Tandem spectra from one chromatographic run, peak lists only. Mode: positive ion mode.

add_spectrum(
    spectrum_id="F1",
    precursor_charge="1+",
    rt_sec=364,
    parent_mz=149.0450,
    mzs=np.array([65.0393, 73.0473, 75.0268, 91.0576, 93.0370, 121.0283, 121.0384, 149.0442]),
    intensities=np.array([30.3, 25.6, 25.1, 100.0, 43.9, 97.8, 29.4, 36.2])
)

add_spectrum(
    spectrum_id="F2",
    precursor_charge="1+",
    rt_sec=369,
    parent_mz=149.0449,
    mzs=np.array([73.0474, 75.0268, 91.0578, 93.0371, 97.8664, 121.0289, 149.0450]),
    intensities=np.array([35.3, 39.8, 80.7, 80.3, 30.6, 100.0, 71.1])
)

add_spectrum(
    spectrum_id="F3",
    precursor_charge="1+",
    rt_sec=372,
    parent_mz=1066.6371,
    mzs=np.array([153.1978, 224.2525, 286.1140, 289.1471, 348.0684, 354.2976, 365.2508, 369.1401, 453.2437, 476.2846, 498.2687, 576.0037, 684.4647, 724.4654, 885.1589, 1041.9008, 1048.6246, 1066.6381]),
    intensities=np.array([6.0, 6.8, 9.9, 9.4, 6.0, 6.0, 16.0, 12.3, 12.4, 7.1, 13.0, 5.6, 15.6, 24.0, 5.3, 6.2, 26.9, 100.0])
)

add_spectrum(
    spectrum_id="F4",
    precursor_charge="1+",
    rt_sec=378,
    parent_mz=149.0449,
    mzs=np.array([51.9665, 121.0286, 122.0708]),
    intensities=np.array([75.7, 100.0, 91.2])
)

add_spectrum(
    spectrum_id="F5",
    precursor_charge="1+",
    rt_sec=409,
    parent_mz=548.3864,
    mzs=np.array([50.0773, 57.0706, 74.0971, 76.9697, 217.8945, 217.9292, 217.9587, 303.3176, 303.3621]),
    intensities=np.array([5.2, 7.7, 100.0, 5.2, 16.6, 28.5, 7.1, 9.1, 5.5])
)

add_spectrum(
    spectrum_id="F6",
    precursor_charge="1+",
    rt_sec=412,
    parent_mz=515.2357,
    mzs=np.array([61.9931, 83.8828, 198.9742, 216.9841, 268.0795, 351.6785, 405.1687, 423.1852, 436.2572, 437.9586, 454.2310, 515.2336]),
    intensities=np.array([4.1, 5.3, 100.0, 7.3, 5.0, 4.6, 5.6, 11.4, 5.9, 5.3, 5.0, 19.5])
)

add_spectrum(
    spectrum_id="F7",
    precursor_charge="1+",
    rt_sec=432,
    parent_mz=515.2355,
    mzs=np.array([124.9376, 198.9743, 216.9842, 423.1879, 515.2365]),
    intensities=np.array([8.6, 100.0, 5.8, 57.3, 25.5])
)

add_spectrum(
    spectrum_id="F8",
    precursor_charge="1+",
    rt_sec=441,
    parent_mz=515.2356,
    mzs=np.array([198.9744, 216.9850, 423.1883, 515.2332]),
    intensities=np.array([100.0, 4.8, 74.4, 20.6])
)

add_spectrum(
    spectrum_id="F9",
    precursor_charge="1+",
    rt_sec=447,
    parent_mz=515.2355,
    mzs=np.array([124.9375, 198.9742, 324.0537, 423.1880, 515.2364]),
    intensities=np.array([8.7, 100.0, 4.5, 74.2, 20.7])
)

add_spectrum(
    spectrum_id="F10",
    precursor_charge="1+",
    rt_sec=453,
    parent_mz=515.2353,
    mzs=np.array([124.9375, 198.9742, 423.1872, 515.2327]),
    intensities=np.array([6.4, 100.0, 73.4, 16.6])
)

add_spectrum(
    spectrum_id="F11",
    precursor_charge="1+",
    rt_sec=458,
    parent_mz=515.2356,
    mzs=np.array([198.9743, 218.0681, 218.1066, 386.0763, 423.1885, 515.2334]),
    intensities=np.array([100.0, 6.3, 15.6, 5.1, 82.9, 18.7])
)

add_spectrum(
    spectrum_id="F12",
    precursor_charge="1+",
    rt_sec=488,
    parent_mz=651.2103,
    mzs=np.array([95.1263, 124.9379, 198.9742, 216.9846, 423.1877, 515.2357]),
    intensities=np.array([4.2, 7.9, 100.0, 5.4, 86.8, 51.9])
)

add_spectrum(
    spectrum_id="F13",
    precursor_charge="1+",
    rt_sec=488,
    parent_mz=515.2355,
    mzs=np.array([124.9377, 198.9743, 216.9845, 423.1880, 515.2354]),
    intensities=np.array([7.9, 100.0, 4.4, 87.5, 19.9])
)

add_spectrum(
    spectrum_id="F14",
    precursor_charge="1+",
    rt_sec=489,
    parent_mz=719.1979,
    mzs=np.array([164.9298, 198.9743, 303.3224, 423.1879, 515.2353]),
    intensities=np.array([6.8, 100.0, 5.1, 92.2, 90.1])
)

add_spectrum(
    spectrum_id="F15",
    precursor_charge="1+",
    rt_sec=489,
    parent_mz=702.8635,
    mzs=np.array([90.9771, 158.9642, 226.9513, 303.3234, 362.9255]),
    intensities=np.array([74.7, 63.3, 100.0, 6.1, 4.7])
)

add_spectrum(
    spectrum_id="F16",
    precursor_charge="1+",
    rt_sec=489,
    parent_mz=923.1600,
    mzs=np.array([90.9770, 164.9300, 198.9742, 226.9538, 234.0909, 264.8669, 281.6902, 303.3287, 306.9516, 312.2286, 356.9291, 423.1875, 424.9182, 515.2359]),
    intensities=np.array([6.1, 10.7, 64.9, 6.4, 5.9, 4.6, 5.1, 6.2, 6.4, 5.5, 10.3, 72.4, 7.0, 100.0])
)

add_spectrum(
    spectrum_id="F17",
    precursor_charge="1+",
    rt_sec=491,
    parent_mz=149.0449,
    mzs=np.array([73.0475, 75.0267, 80.8911, 91.0580, 93.0372, 121.0285, 149.0452]),
    intensities=np.array([51.5, 49.3, 27.5, 100.0, 56.4, 71.6, 43.1])
)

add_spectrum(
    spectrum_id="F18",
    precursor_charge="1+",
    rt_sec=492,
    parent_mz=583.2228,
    mzs=np.array([124.9379, 198.9745, 222.9153, 423.1881, 515.2354]),
    intensities=np.array([5.7, 100.0, 7.7, 89.0, 61.2])
)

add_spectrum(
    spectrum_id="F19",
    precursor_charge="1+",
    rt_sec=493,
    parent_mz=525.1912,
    mzs=np.array([57.0706, 69.0705, 71.0862, 81.0705, 95.0860, 170.9140, 188.9246, 196.9297, 208.9299, 214.9402, 226.9402, 244.9506, 252.9555, 264.9561, 282.9669, 299.2581, 300.9772, 451.1552]),
    intensities=np.array([9.0, 5.7, 8.5, 4.3, 6.2, 7.2, 31.6, 7.6, 9.4, 24.8, 76.5, 100.0, 10.3, 7.8, 7.4, 23.7, 40.0, 13.9])
)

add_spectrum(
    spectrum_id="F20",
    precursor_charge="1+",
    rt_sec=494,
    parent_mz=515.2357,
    mzs=np.array([124.9375, 198.9743, 216.9843, 303.3243, 423.1883, 515.2365]),
    intensities=np.array([5.9, 100.0, 5.5, 4.0, 73.9, 18.8])
)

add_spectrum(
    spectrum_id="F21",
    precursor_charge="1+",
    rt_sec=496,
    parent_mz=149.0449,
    mzs=np.array([65.0393, 73.0475, 75.0266, 91.0580, 93.0370, 103.0007, 121.0284, 121.0383, 121.0639, 128.8450, 149.0451]),
    intensities=np.array([28.0, 34.2, 17.6, 100.0, 54.8, 17.0, 66.3, 16.1, 15.3, 14.9, 51.0])
)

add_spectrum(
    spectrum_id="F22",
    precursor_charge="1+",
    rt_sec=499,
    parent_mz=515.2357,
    mzs=np.array([124.9379, 198.9743, 218.1078, 423.1881, 515.2373]),
    intensities=np.array([5.3, 100.0, 14.2, 68.2, 15.6])
)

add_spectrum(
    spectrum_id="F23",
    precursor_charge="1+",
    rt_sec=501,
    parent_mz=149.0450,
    mzs=np.array([62.9034, 65.0393, 73.0474, 75.0268, 91.0578, 93.0369, 95.9850, 121.0287, 121.0385, 149.0452]),
    intensities=np.array([11.1, 18.4, 47.6, 32.8, 100.0, 46.6, 11.9, 58.9, 13.1, 45.1])
)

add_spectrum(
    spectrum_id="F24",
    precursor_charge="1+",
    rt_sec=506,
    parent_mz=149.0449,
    mzs=np.array([61.0117, 65.0392, 72.9378, 73.0472, 75.0265, 91.0579, 93.0368, 107.9064, 115.9701, 121.0283, 121.0379, 149.0442]),
    intensities=np.array([12.4, 26.7, 15.3, 37.3, 21.1, 100.0, 50.8, 13.7, 34.0, 53.2, 16.0, 61.0])
)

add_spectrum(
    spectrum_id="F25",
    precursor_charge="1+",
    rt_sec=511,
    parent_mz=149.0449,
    mzs=np.array([53.9145, 65.0390, 72.9374, 73.0474, 75.0267, 91.0579, 93.0370, 107.9060, 113.9648, 115.9703, 121.0285, 121.0389, 125.9161, 138.9850, 143.9268, 146.0936, 149.0445]),
    intensities=np.array([11.5, 12.6, 13.5, 25.4, 24.5, 100.0, 55.3, 16.0, 13.9, 23.0, 46.6, 17.3, 10.8, 12.7, 12.0, 11.0, 37.9])
)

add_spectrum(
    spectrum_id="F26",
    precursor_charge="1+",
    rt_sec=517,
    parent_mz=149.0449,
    mzs=np.array([50.9063, 65.0391, 73.0474, 75.0269, 91.0579, 93.0375, 107.9064, 113.9644, 115.9701, 116.9663, 121.0286, 125.9169, 149.0451]),
    intensities=np.array([12.2, 11.4, 42.9, 18.7, 100.0, 58.8, 21.4, 17.3, 34.4, 16.3, 52.0, 13.6, 42.5])
)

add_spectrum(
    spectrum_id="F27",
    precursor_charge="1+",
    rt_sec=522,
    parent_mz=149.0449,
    mzs=np.array([65.0392, 73.0476, 75.0267, 79.9494, 91.0579, 93.0369, 107.9062, 113.9636, 115.9700, 116.9665, 121.0285, 138.9864, 139.9827, 143.9272, 149.0451]),
    intensities=np.array([9.9, 46.4, 31.6, 10.5, 100.0, 44.9, 21.6, 12.7, 40.8, 14.3, 41.0, 17.2, 15.7, 17.4, 42.4])
)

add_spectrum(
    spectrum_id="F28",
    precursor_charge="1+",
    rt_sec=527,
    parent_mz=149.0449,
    mzs=np.array([65.0392, 73.0474, 75.0267, 79.9493, 91.0578, 93.0372, 107.9062, 115.9703, 116.9662, 121.0286, 121.0387, 129.8875, 133.9304, 138.9861, 143.9269, 149.0442]),
    intensities=np.array([17.8, 43.3, 24.6, 12.2, 100.0, 46.5, 23.3, 29.5, 16.9, 40.7, 20.4, 9.1, 10.6, 19.6, 16.0, 50.8])
)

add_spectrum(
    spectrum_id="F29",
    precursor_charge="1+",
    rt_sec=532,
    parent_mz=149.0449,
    mzs=np.array([65.0392, 73.0473, 75.0265, 91.0579, 93.0368, 107.9065, 114.0265, 115.9700, 116.9656, 121.0285, 138.9862, 143.9271, 149.0451]),
    intensities=np.array([16.5, 33.5, 18.8, 100.0, 38.8, 17.0, 8.2, 34.5, 15.8, 42.2, 13.2, 14.7, 59.8])
)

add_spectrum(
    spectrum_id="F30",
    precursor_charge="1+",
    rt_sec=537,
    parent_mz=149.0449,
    mzs=np.array([57.9421, 65.0392, 73.0473, 75.0266, 79.9493, 91.0579, 93.0374, 107.9065, 115.9701, 116.9664, 121.0285, 121.0384, 133.0140, 138.9856, 143.9278, 149.0444]),
    intensities=np.array([9.2, 9.6, 40.3, 19.7, 11.0, 100.0, 53.5, 15.9, 25.6, 13.4, 30.0, 8.9, 12.4, 20.3, 17.9, 43.2])
)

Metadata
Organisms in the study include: Botrytis cinerea, Bacillus subtilis
Instrument: Q Exactive HF
Sample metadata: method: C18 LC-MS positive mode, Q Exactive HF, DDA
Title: Botrytis-Bacillus - Interaction
Keywords: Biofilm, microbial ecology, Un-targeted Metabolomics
